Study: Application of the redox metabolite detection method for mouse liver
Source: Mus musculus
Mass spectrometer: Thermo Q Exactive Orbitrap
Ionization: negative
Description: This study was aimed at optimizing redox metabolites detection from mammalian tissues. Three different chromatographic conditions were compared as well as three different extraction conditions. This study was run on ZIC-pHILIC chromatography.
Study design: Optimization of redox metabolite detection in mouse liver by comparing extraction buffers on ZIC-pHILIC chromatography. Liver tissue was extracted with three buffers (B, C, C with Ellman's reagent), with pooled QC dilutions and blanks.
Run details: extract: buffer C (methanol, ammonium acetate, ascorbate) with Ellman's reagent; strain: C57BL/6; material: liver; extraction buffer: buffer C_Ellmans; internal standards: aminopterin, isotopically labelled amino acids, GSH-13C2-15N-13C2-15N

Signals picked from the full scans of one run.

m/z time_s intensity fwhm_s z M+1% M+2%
124.007 803 2.1e5 9 - - -
171.007 803 2.0e5 9 - - -
133.014 803 1.8e5 9 - - -
260.993 803 1.6e5 4 - - -
332.063 803 1.6e5 6 - - -
304.061 803 1.5e5 4 - - -
346.056 803 1.4e5 4 - - -
426.938 803 1.4e5 4 - - -
147.030 803 1.4e5 106 - - -
286.060 803 1.3e5 4 - - -
106.996 803 1.3e5 9 - - -
362.994 803 1.2e5 4 - - -
145.014 803 1.2e5 44 - - -
275.013 803 1.2e5 4 - - -
321.985 803 1.2e5 4 - - -
276.987 803 1.0e5 4 - - -
110.991 803 9.3e4 9 - - -
123.999 803 8.0e4 9 - - -
350.976 803 7.4e4 4 - - -
416.948 803 7.2e4 6 - - -
340.125 803 6.5e4 4 - - -
137.036 803 5.6e4 221 - - -
295.885 803 5.4e4 36 - - -
367.052 803 5.3e4 9 - - -
527.044 803 5.2e4 4 - - -
108.004 803 5.1e4 7 - - -
78.959 803 4.9e4 55 - - -
179.056 803 3.4e4 20 - - -
135.971 805 4.8e5 9 - - -
115.004 805 1.6e5 42 - - -
351.058 805 7.3e4 8 - - -
166.054 805 7.3e4 81 - - -
328.880 807 6.6e4 62 - - -
246.930 807 4.3e4 62 - - -
140.966 807 4.2e4 230 - - -
334.896 809 3.5e4 58 - - -
257.982 811 3.8e5 4 - - -
364.991 811 2.8e5 6 1 16 10
503.055 811 1.8e5 6 1 25 -
570.998 811 8.6e4 4 - - -
259.985 811 8.5e4 6 - - -
346.056 811 8.2e4 7 - - -
332.063 811 7.9e4 7 - - -
362.994 811 7.0e4 4 - - -
426.938 811 7.0e4 4 - - -
260.993 811 6.0e4 6 - - -
275.013 811 5.4e4 6 - - -
138.986 811 5.2e4 9 - - -
276.987 811 5.1e4 4 - - -
229.987 811 4.4e4 6 - - -
350.976 811 3.7e4 6 - - -
286.061 813 5.1e4 6 - - -
351.058 813 4.8e4 6 - - -
244.906 816 4.0e4 26 - - -
259.984 818 7.2e4 4 - - -
260.993 818 4.4e4 4 - - -
323.146 820 3.4e4 9 - - -
135.971 822 4.0e5 18 - - -
122.033 822 3.3e4 219 - - -
115.076 825 3.3e5 11 - - -
213.982 825 1.7e5 31 1 9 -
116.072 825 4.1e4 147 - - -
297.883 825 3.6e4 38 - - -
570.998 826 6.1e4 7 - - -
426.937 826 3.6e4 7 - - -
286.060 826 3.5e4 7 - - -
121.030 835 3.2e5 13 - - -
307.989 838 6.1e4 5 - - -
96.977 838 5.8e4 10 - - -
259.984 838 5.1e4 5 - - -
362.993 838 3.7e4 5 - - -
135.971 841 3.6e5 6 - - -
173.958 841 4.9e4 137 - - -
174.955 841 3.5e4 82 - - -
185.091 843 6.0e4 24 - - -
258.985 843 3.8e4 3 - - -
159.066 843 3.7e4 62 - - -
127.040 843 3.5e4 90 - - -
391.003 844 4.4e4 21 - - -
173.082 844 3.4e4 143 - - -
257.982 846 2.4e5 3 1 19 24
503.055 846 1.5e5 3 1 20 -
332.063 846 1.1e5 4 - - -
286.060 846 1.1e5 3 - - -
458.903 846 1.0e5 4 - - -
460.900 846 6.4e4 3 - - -
362.993 846 6.0e4 5 - - -
260.993 846 5.7e4 4 - - -
275.013 846 5.5e4 4 - - -
426.937 846 5.1e4 4 - - -
527.043 846 4.1e4 3 - - -
116.080 846 3.3e4 101 - - -
235.121 847 4.7e4 40 - - -
351.010 847 4.1e4 24 - - -
313.186 849 1.0e5 18 - - -
96.977 849 6.6e4 21 - - -
115.076 850 3.6e5 17 - - -
121.030 850 3.2e5 17 - - -
110.025 850 1.5e5 244 - - -
183.103 850 3.5e4 145 - - -
291.055 850 3.4e4 20 - - -
230.076 850 3.2e4 8 - - -
285.038 852 5.0e4 21 - - -
172.958 852 3.9e5 268 - - -
135.971 852 3.8e5 23 - - -
219.066 852 5.2e4 22 - - -
357.027 852 3.7e4 15 - - -
198.954 853 5.8e4 319 - - -
244.167 855 4.1e4 12 - - -
259.984 855 4.0e4 3 - - -
307.989 855 3.2e4 6 - - -
115.076 858 3.5e5 8 - - -
122.968 858 1.1e5 141 - - -
241.145 858 3.1e4 32 - - -
306.985 861 1.8e5 3 1 11 -
257.981 861 9.0e4 3 - - -
115.040 866 1.5e5 116 - - -
166.054 866 7.0e4 314 - - -
121.030 869 3.1e5 12 - - -
123.902 869 4.4e4 118 - - -
115.076 870 3.4e5 14 - - -
204.913 872 5.7e4 313 - - -
254.015 876 4.7e4 15 - - -
286.920 876 3.7e4 8 - - -
101.061 878 1.6e5 60 - - -
134.048 878 7.2e4 336 - - -
201.113 878 3.5e4 51 - - -
257.981 879 6.6e4 8 - - -
213.982 879 2.0e5 32 - - -
306.985 879 1.8e5 6 1 15 8
156.943 881 2.5e5 160 - - -
412.955 881 3.6e4 13 - - -
137.941 884 4.3e4 118 - - -
96.977 885 6.9e4 23 - - -
220.147 885 3.2e4 6 - - -
410.960 887 4.1e5 21 1 18 -
135.971 887 3.7e5 17 - - -
116.929 887 2.1e5 66 - - -
173.104 887 1.5e5 23 - - -
183.113 888 6.0e4 20 - - -
194.082 888 3.6e4 278 - - -
74.994 893 4.1e4 240 - - -
306.986 894 3.8e5 3 - - -
121.029 894 3.1e5 9 - - -
257.982 894 1.6e5 3 - - -
364.991 894 1.0e5 6 - - -
259.985 894 4.5e4 3 - - -
260.993 894 4.2e4 6 - - -
308.981 894 3.3e4 5 - - -
115.076 896 3.3e5 9 - - -
100.986 896 1.9e5 115 - - -
89.024 899 4.9e5 6 - - -
124.007 900 3.3e4 9 - - -
238.889 903 3.3e4 8 - - -
121.030 905 3.0e5 6 - - -
90.971 905 2.8e5 88 - - -
257.981 905 2.4e5 3 - - -
152.989 905 7.5e4 8 - - -
416.947 905 6.6e4 3 - - -
260.992 905 6.1e4 5 - - -
259.984 905 5.5e4 6 - - -
115.076 906 3.1e5 5 - - -
96.977 906 6.2e4 21 - - -
123.902 908 3.8e4 38 - - -
169.087 914 4.7e4 154 - - -
135.971 915 3.5e5 26 - - -
257.982 915 9.0e4 5 - - -
286.920 915 3.3e4 6 - - -
96.978 917 6.2e4 30 - - -
256.891 918 5.3e4 71 - - -
272.883 920 4.4e4 3 - - -
286.919 921 3.5e4 4 - - -
306.985 923 2.9e5 5 1 13 7
257.982 923 1.2e5 5 - - -
176.028 923 1.0e5 6 - - -
416.947 923 5.2e4 5 - - -
334.896 924 4.5e4 52 - - -
135.971 924 3.6e5 21 - - -
280.905 929 3.3e4 14 - - -
306.985 930 1.3e5 3 1 14 -
116.929 930 2.0e5 21 - - -
257.982 930 6.9e4 3 - - -
180.958 930 5.9e4 309 - - -
254.015 930 3.3e4 9 - - -
89.024 935 4.9e5 12 - - -
222.915 935 2.1e5 309 - - -
115.076 936 3.5e5 23 - - -
156.943 938 2.7e5 252 - - -
396.960 938 1.2e5 6 - - -
306.985 938 1.1e5 5 - - -
162.960 938 1.1e5 287 - - -
91.022 939 5.0e5 5 - - -
89.025 939 4.5e5 9 - - -
116.929 939 2.3e5 51 - - -
94.993 939 1.5e5 105 - - -
149.097 947 4.5e4 211 - - -
89.024 948 4.7e5 14 - - -
94.993 948 1.8e5 18 - - -
100.986 948 1.8e5 29 - - -
153.092 948 3.1e4 83 - - -
135.971 953 3.9e5 54 - - -
135.030 953 1.9e5 27 - - -
306.985 953 1.5e5 6 - - -
364.991 953 6.7e4 3 - - -
257.982 953 6.4e4 6 - - -
416.948 953 3.6e4 4 - - -
96.977 958 6.2e4 11 - - -
121.030 959 3.2e5 36 - - -
89.024 961 4.5e5 8 1 5 -
396.960 961 1.3e5 5 - - -
306.985 961 1.2e5 5 - - -
162.958 961 1.1e5 181 - - -
257.981 961 5.8e4 4 - - -
220.147 961 3.4e4 11 - - -
115.076 962 3.2e5 12 - - -
89.024 968 4.8e5 26 - - -
121.030 968 3.1e5 24 - - -
90.971 968 2.6e5 109 - - -
88.004 968 8.4e4 358 - - -
395.969 970 2.5e5 3 - - -
306.985 970 1.2e5 3 - - -
313.931 974 3.5e4 3 - - -
115.076 979 3.3e5 9 - - -
272.883 979 5.0e4 32 - - -
91.022 980 4.9e5 14 - - -
306.985 984 2.1e5 3 1 14 7
364.991 984 9.1e4 3 - - -
503.055 984 6.9e4 6 - - -
257.982 984 6.6e4 3 - - -
117.019 985 1.6e5 107 - - -
96.977 986 6.5e4 17 - - -
115.076 991 3.1e5 11 - - -
306.985 993 1.4e5 3 - - -
257.981 993 4.4e4 5 - - -
364.991 994 5.8e4 3 - - -
94.993 995 2.4e5 41 - - -
121.030 997 3.0e5 42 - - -
96.977 997 5.7e4 6 - - -
89.024 1001 4.5e5 14 - - -
115.076 1001 3.1e5 12 - - -
112.986 1001 1.9e5 17 - - -
135.971 1007 3.0e5 14 - - -
94.993 1007 2.4e5 17 - - -
303.975 1007 5.1e4 24 - - -
115.076 1010 3.3e5 12 - - -
100.986 1010 1.9e5 95 - - -
89.024 1012 4.3e5 5 - - -
135.971 1015 3.1e5 17 - - -
306.985 1015 1.9e5 6 1 11 -
259.984 1015 5.5e4 17 - - -
416.947 1015 5.5e4 24 - - -
257.982 1015 5.1e4 4 - - -
198.990 1015 4.3e4 26 - - -
220.147 1015 3.6e4 9 - - -
350.976 1016 5.8e4 27 - - -
246.930 1022 4.7e4 42 - - -
115.076 1028 3.2e5 27 - - -
89.024 1031 4.5e5 18 - - -
135.971 1031 2.8e5 12 - - -
116.929 1031 2.4e5 29 - - -
406.903 1031 5.9e4 170 - - -
129.092 1039 1.3e5 155 - - -
91.022 1041 4.9e5 8 - - -
117.019 1042 1.4e5 232 - - -
121.030 1044 3.0e5 21 - - -
94.993 1044 2.9e5 29 - - -
96.977 1047 6.5e4 18 - - -
250.948 1048 1.7e5 211 - - -
135.971 1053 2.9e5 14 - - -
257.982 1053 2.3e5 3 1 11 -
364.991 1053 2.2e5 4 1 18 -
135.030 1053 2.1e5 110 - - -
503.055 1053 1.0e5 3 - - -
259.984 1053 8.3e4 3 - - -
260.993 1053 6.6e4 3 - - -
195.051 1053 6.6e4 6 - - -
152.989 1053 6.4e4 6 - - -
115.004 1053 6.2e4 27 - - -
416.947 1053 5.6e4 3 - - -
362.993 1053 5.1e4 3 - - -
145.014 1053 5.1e4 11 - - -
332.063 1053 4.6e4 3 - - -
426.937 1053 4.5e4 3 - - -
330.047 1053 4.1e4 5 - - -
350.976 1053 3.5e4 6 - - -
458.903 1053 3.5e4 3 - - -
336.868 1057 3.4e4 20 - - -
135.971 1060 3.1e5 9 - - -
306.985 1060 1.8e5 3 - - -
257.981 1060 9.6e4 3 - - -
121.030 1062 3.0e5 14 - - -
94.993 1062 2.8e5 21 - - -
156.908 1062 8.4e4 39 - - -
328.925 1066 1.3e5 217 - - -
135.971 1068 2.5e5 21 - - -
195.906 1068 4.2e4 136 - - -
89.024 1069 4.7e5 27 - - -
112.986 1069 1.9e5 68 - - -
194.906 1071 2.5e5 290 - - -
135.030 1071 2.0e5 20 - - -
176.942 1071 3.3e4 118 - - -
91.022 1074 4.9e5 15 - - -
134.048 1074 5.5e4 78 - - -
257.981 1075 5.5e4 11 - - -
503.055 1075 3.3e4 5 - - -
306.985 1076 1.2e5 5 1 12 9
364.991 1076 1.1e5 5 1 11 -
121.030 1078 3.1e5 21 - - -
94.993 1084 3.1e5 30 - - -
115.076 1084 2.8e5 12 - - -
96.977 1084 4.9e4 18 - - -
194.952 1086 8.4e4 173 - - -
168.961 1086 4.1e4 74 - - -
172.970 1087 1.2e5 201 - - -
254.919 1087 1.2e5 187 - - -
154.960 1087 1.0e5 172 - - -
116.929 1090 2.5e5 56 - - -
91.022 1093 4.7e5 14 - - -
314.886 1093 7.3e4 139 - - -
364.991 1098 1.8e5 3 1 13 -
306.985 1098 1.6e5 3 - - -
257.982 1098 8.0e4 3 - - -
96.977 1098 5.2e4 12 - - -
91.022 1099 4.4e5 8 - - -
354.879 1101 4.7e4 65 - - -
364.991 1102 7.0e4 3 - - -
116.929 1105 2.4e5 14 - - -
118.009 1105 3.5e4 178 - - -
121.030 1107 2.7e5 11 - - -
91.022 1111 4.8e5 11 - - -
364.991 1116 1.9e5 3 - - -
306.985 1116 1.8e5 3 - - -
257.981 1116 5.5e4 3 - - -
96.977 1116 5.0e4 14 - - -
91.022 1117 4.2e5 5 - - -
100.986 1117 2.1e5 8 - - -
376.861 1117 4.8e4 60 - - -
121.030 1120 2.4e5 6 - - -
364.991 1122 2.6e5 3 - - -
306.985 1122 2.1e5 3 - - -
503.055 1122 6.5e4 3 - - -
330.047 1122 4.9e4 3 - - -
116.929 1122 2.5e5 86 - - -
257.982 1122 1.0e5 3 - - -
145.014 1122 4.6e4 8 - - -
416.948 1122 3.4e4 3 - - -
91.022 1127 4.6e5 9 - - -
96.978 1127 5.4e4 21 - - -
94.993 1128 3.5e5 44 - - -
115.076 1128 3.1e5 27 - - -
135.971 1128 2.2e5 17 - - -
239.140 1128 3.3e4 49 - - -
100.986 1131 2.3e5 14 - - -
146.966 1131 2.1e5 36 - - -
91.022 1133 4.4e5 8 - - -
89.024 1133 4.1e5 36 - - -
232.925 1133 3.4e4 12 - - -
90.971 1134 1.8e5 38 - - -
220.147 1137 3.3e4 8 - - -
100.986 1139 2.5e5 8 - - -
121.030 1143 2.3e5 6 - - -
146.966 1143 2.2e5 12 - - -
262.907 1143 1.1e5 303 - - -
234.945 1143 5.1e4 50 - - -
288.887 1143 3.6e4 9 - - -
316.894 1143 3.6e4 60 - - -
350.870 1145 3.3e4 20 - - -
294.912 1146 4.7e4 118 - - -
100.986 1148 3.4e5 9 - - -
382.866 1148 3.5e4 9 - - -
310.878 1149 4.9e4 15 - - -
355.879 1151 3.7e4 6 - - -
328.879 1152 9.9e4 46 - - -
434.843 1152 8.2e4 17 - - -
244.906 1153 4.0e4 42 - - -
91.022 1154 4.6e5 14 - - -
291.895 1154 8.1e4 27 - - -
306.986 1154 7.6e4 7 - - -
266.929 1154 7.0e4 59 - - -
364.991 1154 5.8e4 4 - - -
500.815 1155 5.0e4 14 - - -
394.851 1155 7.4e4 22 - - -
364.874 1157 1.1e5 32 - - -
397.860 1157 1.1e5 18 - - -
200.958 1157 6.2e4 66 - - -
412.886 1157 3.5e4 44 - - -
372.894 1158 5.0e4 47 - - -
344.878 1158 1.2e5 20 - - -
417.856 1158 7.4e4 23 - - -
311.891 1158 7.3e4 23 - - -
306.922 1158 6.1e4 42 - - -
396.862 1158 3.2e4 3 - - -
314.900 1160 3.4e4 3 - - -
356.885 1161 3.4e4 14 2 38 -
89.024 1161 3.9e5 17 - - -
609.791 1161 5.0e4 20 - - -
169.087 1163 4.3e4 44 - - -
503.824 1164 4.5e4 15 - - -
662.772 1164 4.4e4 26 - - -
450.842 1165 6.4e4 21 - - -
